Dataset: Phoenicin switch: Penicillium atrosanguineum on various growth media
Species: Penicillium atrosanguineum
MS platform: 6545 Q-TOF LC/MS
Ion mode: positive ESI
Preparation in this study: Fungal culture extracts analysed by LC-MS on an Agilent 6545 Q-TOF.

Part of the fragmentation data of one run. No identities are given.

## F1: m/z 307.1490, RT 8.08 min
307.1518 2
290.1451 2
289.1437 100
271.1327 20
261.1482 3
201.0558 3
191.0474 2
187.0366 8
175.0389 14
55.0528 3

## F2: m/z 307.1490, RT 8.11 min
289.1438 100
271.1330 14
201.0540 2
189.0536 3
187.0386 5
175.0393 17

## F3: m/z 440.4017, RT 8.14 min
340.3198 100
300.2888 17
283.2602 20
213.0982 6
157.0758 8
123.1155 10
111.0815 7
102.0907 17
99.1162 5
57.0709 9

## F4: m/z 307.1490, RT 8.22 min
289.1433 100
271.1332 12
261.1522 3
215.0654 3
203.0696 2
187.0370 7
175.0384 12

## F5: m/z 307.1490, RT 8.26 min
289.1436 100
271.1326 15
203.0701 2
189.0552 2
187.0388 9
175.0390 16

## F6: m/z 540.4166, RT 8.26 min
366.3329 3
341.3261 4
340.3196 100
300.2870 7
283.2623 10
123.1164 27
81.0697 3
62.0605 4

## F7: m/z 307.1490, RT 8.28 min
307.1534 3
289.1436 100
271.1319 11
201.0538 5
191.0327 3
189.0530 4
175.0390 15
105.0696 2
79.0542 3
55.0548 3

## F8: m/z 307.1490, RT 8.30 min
307.1531 3
289.1426 100
271.1320 15
191.0324 2
187.0376 6
175.0395 14
55.0525 2

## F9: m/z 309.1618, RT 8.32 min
291.1532 59
268.2440 71
234.9846 70
189.0551 22
175.0399 38
95.0276 100

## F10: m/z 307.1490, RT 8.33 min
289.1436 100
271.1325 15
189.0552 3
187.0384 4
175.0389 21

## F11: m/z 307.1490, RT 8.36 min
289.1432 100
271.1320 10
187.0378 5
175.0391 17
69.0694 4

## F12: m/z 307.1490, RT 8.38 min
289.1427 100
271.1329 12
203.0680 4
201.0547 4
189.0542 3
187.0387 5
175.0398 18

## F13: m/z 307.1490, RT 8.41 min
289.1433 100
271.1329 21
203.0728 2
191.0320 3
189.0552 5
187.0378 6
175.0385 19

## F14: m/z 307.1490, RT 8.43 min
290.1443 4
289.1434 100
271.1324 18
261.1496 5
201.0543 4
189.0547 4
187.0390 5
175.0386 15
97.0997 2
55.0528 2

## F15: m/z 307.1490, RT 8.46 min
289.1427 100
271.1327 15
215.0708 3
201.0542 3
187.0403 6
175.0393 25
109.0973 3

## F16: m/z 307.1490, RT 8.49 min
289.1436 100
271.1304 12
201.0542 4
189.0562 3
187.0390 7
175.0394 21

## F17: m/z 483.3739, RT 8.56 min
483.3804 100
437.2100 5
371.2644 6
343.2704 6
342.7689 11
342.2683 20
282.2801 2
208.1330 4
150.0902 4
149.1343 1

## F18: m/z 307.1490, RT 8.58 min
290.1441 3
289.1425 100
271.1323 15
191.0326 5
189.0555 4
187.0362 4
175.0391 19
149.0594 2
121.0612 2

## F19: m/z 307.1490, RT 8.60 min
307.1535 3
289.1432 100
271.1326 20
215.0701 3
201.0509 4
191.0698 2
189.0557 7
187.0371 6
175.0380 12

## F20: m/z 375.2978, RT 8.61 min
237.1250 15
235.1487 19
233.1328 16
221.1287 15
208.1274 15
207.1165 29
69.0693 100
57.0685 37
55.0524 24
41.0373 30

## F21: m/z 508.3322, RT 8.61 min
484.2880 5
467.3173 5
375.3050 100
285.1208 4
251.1803 21
250.1729 5
249.1631 5
213.0879 7
200.0941 4
69.0702 12

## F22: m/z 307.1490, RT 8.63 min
307.1526 88
290.1399 3
289.1432 100
271.1308 5
261.1479 2
193.0488 11
175.0400 4
111.0801 2

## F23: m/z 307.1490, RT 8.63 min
289.1427 100
288.9151 3
271.1290 18
261.1479 4
191.0366 3
187.0408 5
175.0390 13
95.0843 5
71.0499 3
55.0525 3

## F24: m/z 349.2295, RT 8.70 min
349.2340 100
331.1828 11
303.1562 2
275.1233 3
249.1464 13
235.1294 32
221.1171 2
209.1139 5
195.1003 6
163.1102 2

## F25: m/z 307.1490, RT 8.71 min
290.1452 2
289.1431 100
271.1324 13
201.0548 2
189.0539 5
187.0385 6
175.0395 11

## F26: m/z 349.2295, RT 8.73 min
335.1844 5
331.1878 28
265.1398 9
249.1464 40
236.1307 7
235.1301 100
209.1161 10
195.0989 25
181.0432 7
82.0030 7

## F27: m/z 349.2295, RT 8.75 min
331.1878 23
308.2672 5
303.1566 4
249.1432 30
237.1103 11
235.1302 100
209.1156 11
204.1098 8
181.0444 5
81.9999 4

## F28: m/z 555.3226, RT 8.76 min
509.3250 100
491.3119 6
397.1999 35
385.1976 5
381.2039 12
379.1834 4
297.1097 4
271.0957 6
270.0863 5
57.0683 5

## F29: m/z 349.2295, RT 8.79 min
349.2336 100
331.1862 7
317.1682 5
259.1299 2
249.1444 18
235.1295 28
232.1382 4
209.1145 8
195.0962 13
80.0211 3

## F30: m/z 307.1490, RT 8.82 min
289.1427 100
271.1317 10
203.0679 2
201.0496 2
189.0553 4
187.0389 9
175.0388 17

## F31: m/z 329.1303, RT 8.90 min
312.6652 4
311.6741 3
311.1254 100
239.0980 2
75.0256 37

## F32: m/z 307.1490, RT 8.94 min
290.1486 6
289.1435 100
271.1324 14
201.0564 3
191.0328 4
189.0547 4
187.0399 3
175.0393 15

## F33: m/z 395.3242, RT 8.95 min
325.2505 5
271.2063 6
270.1899 5
269.1889 100
243.1724 5
229.1578 48
191.1807 8
145.1012 4
119.0859 4
97.1000 4

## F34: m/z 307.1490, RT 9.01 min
289.1434 100
271.1321 14
261.1479 4
205.0471 3
201.0501 4
189.0550 3
187.0365 4
175.0382 17
163.0394 4
57.0684 4

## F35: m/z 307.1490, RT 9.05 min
289.1431 100
271.1326 14
221.1543 2
215.0659 2
203.0679 2
201.0537 3
189.0540 4
187.0406 4
175.0394 14
55.0536 2

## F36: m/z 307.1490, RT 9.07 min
290.1473 2
289.1432 100
271.1321 11
201.0543 2
189.0549 10
187.0392 6
175.0392 12
173.0201 2

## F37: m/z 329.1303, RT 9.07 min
312.1225 2
311.1237 100
293.2490 6
171.1021 4
169.1183 13
155.1055 30
118.0747 3
117.0741 10
109.0977 4
76.0251 4

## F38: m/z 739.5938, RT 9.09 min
381.2975 100
307.1528 12
289.1418 29
234.1150 9
187.1114 7
185.1362 5
174.0261 4
159.1178 4
147.0779 6
120.9655 4

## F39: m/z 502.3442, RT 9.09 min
502.3462 100
484.3414 28
427.3202 92
409.3110 64
267.1746 19
244.1149 16
107.0841 26
76.0375 31
69.0698 36
55.0527 19

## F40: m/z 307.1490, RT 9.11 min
289.1429 100
271.1328 16
201.0559 4
189.0534 3
187.0399 5
175.0387 15

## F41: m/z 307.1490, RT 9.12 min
289.1426 100
271.1320 12
201.0542 3
191.0330 3
189.0547 3
187.0392 6
175.0391 18

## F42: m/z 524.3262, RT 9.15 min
495.3173 95
489.2616 54
483.3055 83
481.2178 74
480.3418 66
449.3015 96
415.1986 100
381.3275 78
267.1748 76
107.0807 55

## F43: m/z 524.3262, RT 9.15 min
483.2997 32
363.3020 32
267.1862 44
223.0805 37
207.0874 49
206.0800 31
171.1188 39
166.0858 100
134.0428 44
98.0213 50

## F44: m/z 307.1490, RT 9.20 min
290.1475 3
289.1423 100
271.1326 13
261.1465 3
201.0538 5
187.0395 6
175.0392 25

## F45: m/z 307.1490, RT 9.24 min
307.1530 78
289.1430 100
275.1992 2
271.1303 10
193.0452 2

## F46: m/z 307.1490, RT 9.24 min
289.1423 100
271.1331 20
251.1085 2
201.0538 3
191.0320 2
189.0547 2
187.0364 3
175.0396 11
97.0998 2

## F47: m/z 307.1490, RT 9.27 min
289.1431 100
271.1319 15
201.0532 3
190.0255 2
189.0554 3
187.0410 2
186.0305 3
175.0374 16
174.0319 2

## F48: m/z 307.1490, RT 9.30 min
289.1433 100
271.1311 11
207.0668 3
201.0537 3
187.0360 3
175.0380 15

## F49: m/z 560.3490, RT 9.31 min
560.3563 100
482.3288 17
427.3197 44
409.3056 20
401.3031 16
380.2762 29
257.1864 15
175.1127 16
134.0431 34
69.0683 18

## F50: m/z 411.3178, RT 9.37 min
393.3102 42
365.3212 29
337.2510 40
313.2829 72
269.1844 100
225.1312 51
175.1494 41
173.0972 35
107.0838 46
41.0375 33

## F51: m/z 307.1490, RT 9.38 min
289.1428 100
271.1319 11
261.1611 2
201.0533 3
189.0508 3
187.0360 15
175.0388 10
95.0489 3
89.0586 4
55.0531 4

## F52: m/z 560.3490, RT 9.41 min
427.3268 100
393.3180 61
385.3072 68
377.3152 71
195.1146 62
181.1537 65
179.1005 68
134.0428 61
102.0910 65
83.0827 70

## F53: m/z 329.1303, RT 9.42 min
311.1275 100
287.0850 21
117.0706 65

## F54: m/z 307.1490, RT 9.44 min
290.1458 2
289.1424 100
289.1087 2
271.1314 14
203.0674 2
201.0526 3
189.0545 5
187.0374 3
175.0386 14
97.0995 2

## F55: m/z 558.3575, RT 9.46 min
407.2934 3
316.1608 6
309.2278 2
297.1899 3
134.0467 12
102.0903 43
101.0693 15
88.0407 3
67.0522 5
60.0434 100

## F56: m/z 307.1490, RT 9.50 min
289.1427 100
271.1308 12
261.1476 4
204.0393 3
191.0302 5
187.0401 5
175.0382 11
165.0178 3
107.0840 4
55.0532 3

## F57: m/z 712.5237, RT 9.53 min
694.5256 100
533.4679 8
532.4701 79
516.4697 21
514.4601 72
496.4513 41
352.2808 13
310.2315 10
276.2657 20
238.2152 14

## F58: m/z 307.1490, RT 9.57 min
290.1411 2
289.1426 100
271.1320 16
201.0513 5
193.0483 2
187.0359 6
177.0860 3
175.0385 23
121.0620 3
83.0858 3

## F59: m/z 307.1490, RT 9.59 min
290.1497 3
289.1425 100
271.1326 14
261.1476 2
175.0363 15
95.0482 2

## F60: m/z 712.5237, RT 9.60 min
695.5316 6
694.5228 100
550.4830 5
532.4704 47
514.4587 10
252.2328 2
